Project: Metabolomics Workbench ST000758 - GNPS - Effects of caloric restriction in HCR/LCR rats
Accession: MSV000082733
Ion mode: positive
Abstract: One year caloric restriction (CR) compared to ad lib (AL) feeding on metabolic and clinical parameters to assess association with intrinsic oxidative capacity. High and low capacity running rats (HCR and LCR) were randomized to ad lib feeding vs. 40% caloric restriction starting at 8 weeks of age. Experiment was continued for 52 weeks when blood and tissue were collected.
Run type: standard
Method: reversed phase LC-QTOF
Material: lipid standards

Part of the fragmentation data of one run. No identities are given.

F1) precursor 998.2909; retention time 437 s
221.0870|1
223.0633|1
266.9982|2
281.0522|4
295.1060|1
297.0820|1
299.0615|1
341.0175|5
355.0703|18
359.0289|1
371.1009|18
415.0384|1
429.0863|12
445.1192|11
503.1082|7
519.1373|2
963.2546|9
998.2853|100

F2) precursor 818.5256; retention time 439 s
445.2008|4
463.2138|2
488.2428|2
715.4557|19
758.4958|100
776.5117|14
818.5204|46

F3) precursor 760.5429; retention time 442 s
370.3098|1
445.1989|3
474.9959|1
492.3453|9
579.5320|25
580.5477|2
603.9023|5
625.4106|1
628.2680|4
637.0846|3
653.1445|2
671.3110|3
715.4428|3
715.4774|2
717.4659|1
739.0300|4
758.4976|4
760.5500|100

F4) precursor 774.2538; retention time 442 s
223.0640|3
267.0003|5
281.0510|7
297.0821|4
299.0602|2
341.0181|10
355.0695|35
359.0284|2
371.1017|40
429.0880|14
445.1187|23
503.1070|2
519.1378|5
593.1574|2
667.1733|2
762.5993|4
763.5985|5
774.2502|100

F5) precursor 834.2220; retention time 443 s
223.0636|3
266.9995|2
281.0515|5
297.0814|2
299.0611|2
341.0184|4
355.0710|22
359.0322|1
371.1009|24
429.0889|9
445.1194|13
489.0563|1
503.1138|2
519.1375|2
711.1172|1
774.4718|1
831.5222|2
834.2158|100

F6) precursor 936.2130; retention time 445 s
59.0615|15
59.0675|43
814.4326|48
876.4404|100
876.5307|100
900.4716|51

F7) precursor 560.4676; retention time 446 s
170.1302|1
199.0705|2
269.2528|3
273.1560|2
313.2772|1
413.2908|5
427.3087|4
441.3235|16
446.9718|2
448.1154|3
512.5181|2
515.4026|4
525.4303|5
525.4821|4
543.2857|1
543.4274|6
543.4568|3
560.4691|100

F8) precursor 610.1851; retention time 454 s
73.0480|2
147.0654|2
149.0444|1
221.0836|11
266.9986|8
281.0499|11
285.0096|2
299.0612|2
326.9635|2
355.0695|60
371.0999|2
400.9846|7
415.0355|5
489.0539|3
577.1237|3
610.1827|100

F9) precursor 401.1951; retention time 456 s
59.0640|2
88.1133|3
131.0886|2
159.1146|2
280.9375|4
289.0698|15
296.9622|5
296.9963|1
299.3286|1
309.2315|10
314.9699|2
340.9618|3
341.0869|1
349.0979|2
383.3205|5
384.2335|3
384.9590|8
401.1953|100

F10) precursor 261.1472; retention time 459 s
98.9763|100
99.9804|37
101.0097|14
116.9819|15
140.0048|23
141.0038|12
158.9993|28
159.0335|10
159.9687|11
159.9977|36
160.0027|11
160.0210|11
160.0397|14
178.0469|11
200.0235|12
201.0178|16
201.0549|24
261.1479|18

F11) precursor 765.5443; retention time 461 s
102.1283|85
103.1319|14
551.3455|4
578.6719|4
579.5400|9
580.5368|100
663.4539|6
763.0903|5

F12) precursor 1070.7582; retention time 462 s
551.3306|5
607.3908|10
663.4523|100
680.4769|23
1070.7609|11

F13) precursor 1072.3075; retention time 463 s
221.0837|1
223.0601|1
266.9997|1
281.0500|3
297.0807|1
341.0180|3
355.0708|14
371.1003|14
429.0865|9
445.1180|10
503.1070|5
519.1411|2
577.1288|2
663.4622|1
664.4561|4
665.4484|1
1037.2721|9
1072.3053|100

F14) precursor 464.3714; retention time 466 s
74.0988|33
88.1144|15
115.0533|3
149.0185|6
149.0269|16
149.0406|22
214.9512|11
280.9510|9
431.0960|21
435.3291|22
447.1178|5
464.3718|100

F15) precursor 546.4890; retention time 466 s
71.0871|3
107.0447|7
125.1348|10
143.0183|3
149.0584|37
163.1131|6
167.0705|18
251.2667|9
291.2339|8
399.2778|10
417.3378|81
417.3653|7
426.0384|5
427.3040|29
473.3986|96
529.3752|25
529.4404|22
546.4864|100

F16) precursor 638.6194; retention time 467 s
59.0631|20
88.1115|5
339.2873|13
603.5186|39
620.5851|13
638.6260|100

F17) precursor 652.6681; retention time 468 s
88.1124|21
261.1097|4
262.1088|3
561.5413|2
565.5685|26
575.1158|9
611.4276|5
617.4117|7
635.3627|2
635.3929|12
635.4303|2
652.6688|100

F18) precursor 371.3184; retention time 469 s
59.0629|21
101.0641|9
111.0401|6
129.0545|10
129.0633|3
164.9592|4
166.9542|23
194.9538|4
243.0539|5
266.9817|24
268.9765|100
354.3539|17
354.3698|17
371.3175|56

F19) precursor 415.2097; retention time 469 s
88.1136|1
103.1320|1
256.9596|2
303.0903|6
356.9410|5
398.3547|2
415.2084|100

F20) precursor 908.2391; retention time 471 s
221.0872|2
266.9986|3
281.0515|5
341.0118|4
355.0689|16
371.1022|13
415.0326|2
429.0864|8
445.1208|8
519.1353|2
608.9799|4
623.0347|3
697.0541|6
785.1292|13
801.1595|27
891.2100|3
891.2437|2
908.2360|100

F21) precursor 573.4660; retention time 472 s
59.0634|27
182.1916|5
313.2807|3
392.9156|6
453.0660|3
538.4736|7
556.4376|4
573.4659|100

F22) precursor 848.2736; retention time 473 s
223.0616|1
266.9974|2
281.0513|5
285.0082|1
297.0835|3
299.0602|1
341.0179|8
355.0701|27
359.0234|1
371.1013|30
415.0331|2
429.0890|13
445.1204|19
503.1133|2
519.1392|4
593.1447|1
845.4995|1
848.2708|100

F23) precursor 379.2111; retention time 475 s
98.9794|5
102.1225|6
149.0244|33
172.9417|16
180.9768|7
196.9415|9
214.9518|100
220.9407|6
232.9667|14
256.9617|20
257.0005|11
258.9426|7
258.9650|25
260.9587|14
261.1525|7
275.0066|24
318.9954|14
379.2156|26

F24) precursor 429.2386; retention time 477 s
73.0496|1
88.1210|3
165.0924|3
219.0241|1
239.0964|1
368.9926|4
369.1851|4
369.1973|8
383.3313|7
383.3491|7
387.1961|3
412.1645|3
415.9361|6
429.2425|100

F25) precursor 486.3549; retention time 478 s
88.1129|44
145.1172|5
172.9425|4
277.9160|5
322.0137|3
366.0150|4
424.0093|2
442.1586|4
468.3537|7
469.4203|2
486.3562|100

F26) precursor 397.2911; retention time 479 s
95.0874|3
120.0748|3
149.0226|19
150.0247|8
155.0314|20
173.0409|26
216.9479|6
232.9560|7
256.9642|17
274.9815|8
276.9460|6
285.1668|31
303.1801|4
311.0167|5
379.2871|4
380.2079|3
380.2231|17
397.2940|100

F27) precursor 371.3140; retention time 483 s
59.0615|15
59.0757|4
88.1136|15
101.0634|4
111.0443|8
129.0544|24
147.0656|6
166.9503|39
184.9617|16
194.9561|4
259.1878|10
266.9709|12
268.2606|26
268.9767|100
353.2577|9
354.2160|5
354.3462|5
354.3625|7

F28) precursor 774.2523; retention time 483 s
221.0824|30
281.0449|7
295.1010|7
341.0222|9
355.0684|22
400.9836|15
415.0464|7
429.0826|12
475.0079|14
489.0643|21
563.0782|26
651.1416|72
667.1771|100
715.4658|7
739.2036|8
739.2322|10
757.2205|21
774.2548|61

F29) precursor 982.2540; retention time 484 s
221.0819|4
371.1011|7
429.0880|7
445.1217|4
489.0585|4
549.0227|4
608.9901|5
683.0040|3
697.0572|6
711.1008|5
771.0728|13
785.1296|9
801.1457|8
859.1395|31
875.1744|28
875.2000|14
965.2314|6
982.2512|100

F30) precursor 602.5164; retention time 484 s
88.1124|58
483.3760|10
602.5229|100

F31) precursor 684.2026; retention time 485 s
73.0482|1
147.0653|2
149.0442|1
207.0320|4
221.0840|9
225.0423|2
266.9986|3
281.0507|6
295.1021|2
324.9858|1
341.0177|28
355.0699|22
359.0289|6
400.9845|4
429.0887|47
475.0012|2
489.0548|2
684.2012|100

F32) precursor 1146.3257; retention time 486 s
281.0505|2
285.0110|1
297.0810|1
299.0631|1
341.0243|4
355.0695|13
359.0342|1
369.1286|1
371.1018|12
415.0277|1
429.0900|10
445.1199|8
503.1035|4
519.1365|2
577.1361|1
651.1471|2
1111.2946|12
1146.3284|100

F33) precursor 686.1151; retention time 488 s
207.0319|6
221.0842|17
223.0819|9
266.9985|6
281.0514|9
283.0489|7
341.0178|37
342.0191|22
343.0158|47
355.0700|28
356.0710|16
357.0687|32
359.0285|7
361.0269|7
402.9822|8
429.0880|46
430.0892|37
431.0872|100

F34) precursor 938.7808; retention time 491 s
113.1332|2
149.0231|16
149.0592|2
167.0336|5
167.0705|3
261.1477|3
279.1591|7
391.2837|100
408.3104|4
419.3523|21
475.4139|36
531.4749|6
548.5029|52
938.7792|24

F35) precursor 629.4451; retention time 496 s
183.1788|2
317.1406|9
335.1534|4
355.0729|2
371.1024|2
372.0960|2
383.3138|6
384.3236|9
411.3470|16
412.3511|21
439.3743|6
440.3798|10
446.1245|1
467.4140|4
468.4120|15
588.4106|2
612.4941|2
629.4430|100

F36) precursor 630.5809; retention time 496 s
55.0566|1
83.0861|2
100.1134|31
317.1479|1
371.1004|2
384.3115|1
385.3263|3
411.3536|1
412.3572|5
413.3559|3
440.3832|1
441.3993|1
469.4305|1
613.4053|1
628.4407|1
630.5799|100

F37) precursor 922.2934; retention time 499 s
221.0851|1
223.0624|1
266.9997|2
281.0513|5
285.0115|1
297.0834|1
299.0603|1
341.0177|6
355.0696|22
359.0290|1
371.1010|25
415.0369|1
429.0884|11
445.1192|16
503.1064|2
519.1403|4
593.1564|1
922.2880|100

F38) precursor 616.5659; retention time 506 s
88.0760|2
88.1133|48
102.1281|5
313.2777|2
314.2764|2
327.2903|5
328.2930|13
329.2966|6
341.2972|2
342.3091|4
343.3128|2
497.3807|2
579.5397|2
581.5405|60
599.3871|3
599.5353|2
599.5640|3
616.5686|100

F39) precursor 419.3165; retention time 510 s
71.0852|9
85.1028|6
127.1494|19
149.0218|100
167.0321|14
167.0724|8
172.9408|8
198.9530|9
238.9177|19
256.9943|10
275.0262|14
275.1690|14
293.1748|25
296.9012|7
358.9518|16
384.3399|14
402.3188|17
419.3106|81

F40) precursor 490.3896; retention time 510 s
55.0584|4
83.0812|3
83.0895|5
88.1132|6
100.1135|100
223.1322|5
318.1098|3
371.2484|57
429.9138|7
473.2955|18
490.3955|73

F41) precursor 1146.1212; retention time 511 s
281.0520|2
460.9446|3
890.9968|4
936.8936|2
936.9313|14
950.9918|11
1024.9686|11
1025.0029|34
1113.0774|83
1129.0992|9
1146.1211|100

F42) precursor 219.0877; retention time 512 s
54.9877|3
56.9666|3
71.9539|3
98.9762|100
116.9862|5
158.9957|23
159.0337|21
177.0054|4
177.0435|7
203.1400|3
219.0860|2

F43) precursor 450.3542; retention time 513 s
59.0624|55
60.0623|6
60.0678|2
60.0770|2
60.0863|1
88.1130|4
149.0467|6
390.0085|3
450.3512|100

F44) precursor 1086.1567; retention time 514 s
355.0700|1
534.9780|2
594.9476|2
668.9506|1
742.9668|2
742.9963|1
757.0154|2
788.8829|4
788.9088|2
802.9373|4
876.9546|12
891.0009|4
891.0203|2
965.0248|32
1053.1053|43
1069.1310|33
1076.1592|2
1086.1639|100

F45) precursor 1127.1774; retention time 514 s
59.0650|8
88.1113|8
1127.1848|100

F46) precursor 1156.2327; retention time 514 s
88.1130|9
1034.0413|9
1096.5201|12
1156.2306|100

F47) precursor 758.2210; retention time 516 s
147.0654|4
149.0445|3
207.0319|3
221.0844|11
266.9994|2
281.0512|39
295.1024|3
299.0618|11
326.9665|4
341.0179|20
355.0699|18
359.0289|4
415.0367|18
429.0883|29
503.1071|40
741.1927|2
755.7940|2
758.2188|100

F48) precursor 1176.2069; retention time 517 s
742.9700|3
816.9974|3
862.9106|2
876.9648|3
891.0034|2
950.9822|6
965.0311|10
1039.0494|12
1053.1007|11
1069.1298|2
1127.1110|7
1127.1472|3
1141.1693|11
1141.2211|2
1143.1488|4
1159.1462|2
1159.1860|10
1176.2089|100

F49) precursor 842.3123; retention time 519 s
100.1121|2
101.1189|2
102.1290|65
825.4648|1
825.6555|1
842.3169|100

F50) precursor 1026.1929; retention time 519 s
221.0835|3
281.0508|1
400.9836|1
474.9982|1
534.9702|2
594.9380|3
608.9847|3
654.9027|1
668.9556|2
683.0092|3
728.9203|6
742.9715|7
816.9922|14
831.0422|5
905.0587|33
993.1274|38
1009.1629|12
1026.1893|100

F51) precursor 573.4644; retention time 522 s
59.0630|29
182.1904|10
183.1929|7
349.0062|2
384.3168|3
401.1951|2
408.9234|6
411.3602|2
440.3838|2
453.1720|2
471.1977|3
513.1795|3
513.2658|3
513.2917|4
538.4896|11
555.2961|3
555.4658|3
573.4702|100

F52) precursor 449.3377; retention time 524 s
59.0630|76
241.0613|2
284.9920|4
389.0130|4
396.2984|4
449.3400|100

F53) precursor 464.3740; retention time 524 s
74.0970|52
88.1105|10
117.0612|4
149.0214|20
207.0342|3
343.0113|12
429.0840|13
431.0846|17
447.3590|22
464.3780|100

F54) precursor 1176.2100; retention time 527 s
221.0830|2
608.9853|2
668.9534|3
742.9743|5
788.8895|3
802.9385|5
831.0485|2
876.9597|10
891.0112|6
950.9721|2
965.0280|40
1039.0463|4
1053.0991|72
1069.1302|74
1127.1199|3
1141.1683|7
1159.1810|20
1176.2075|100

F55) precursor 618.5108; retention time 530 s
88.0794|7
88.1132|16
102.1252|8
228.2682|20
391.2919|8
531.4161|5
577.3351|12
600.5618|3
601.5707|32
601.5902|48
618.5187|100

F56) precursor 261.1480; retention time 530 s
98.9755|100
99.9793|28
116.9833|14
140.0011|22
140.9837|12
141.0099|20
141.0403|16
159.0003|33
159.0342|38
159.9983|25
160.0434|18
177.0109|31
177.0443|10
178.0106|16
178.0495|14
220.0655|12
226.1813|12
243.1376|33

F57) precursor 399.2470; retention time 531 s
98.9760|8
101.0964|4
161.1341|4
173.0971|6
180.9786|6
199.0711|11
256.9655|20
269.1788|7
273.2009|5
299.1644|18
338.9669|89
356.9655|7
356.9835|13
381.3134|24
381.3236|9
382.3635|4
382.3773|5
399.2476|100

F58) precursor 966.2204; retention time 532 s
221.0807|5
295.1077|3
371.3916|3
400.9818|2
534.9663|7
594.9439|8
608.9891|5
668.9545|18
683.0021|10
699.8419|4
757.0237|10
845.0884|28
933.1273|5
933.1694|52
949.1815|23
949.2089|2
949.2456|2
966.2188|100

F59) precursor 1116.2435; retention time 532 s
221.0844|5
594.9367|2
608.9848|3
683.0012|3
728.9153|3
742.9705|6
816.9935|8
831.0366|4
891.0156|3
905.0602|25
919.1123|3
979.0799|5
993.1333|34
1009.1660|27
1067.1510|8
1081.1991|11
1099.2142|15
1116.2400|100

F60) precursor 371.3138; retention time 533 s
59.0645|14
88.1099|5
129.0566|6
131.0455|2
166.9538|12
184.9588|6
194.9582|6
259.1907|13
266.9824|22
268.2626|3
268.9774|100
354.3737|17
371.3154|14
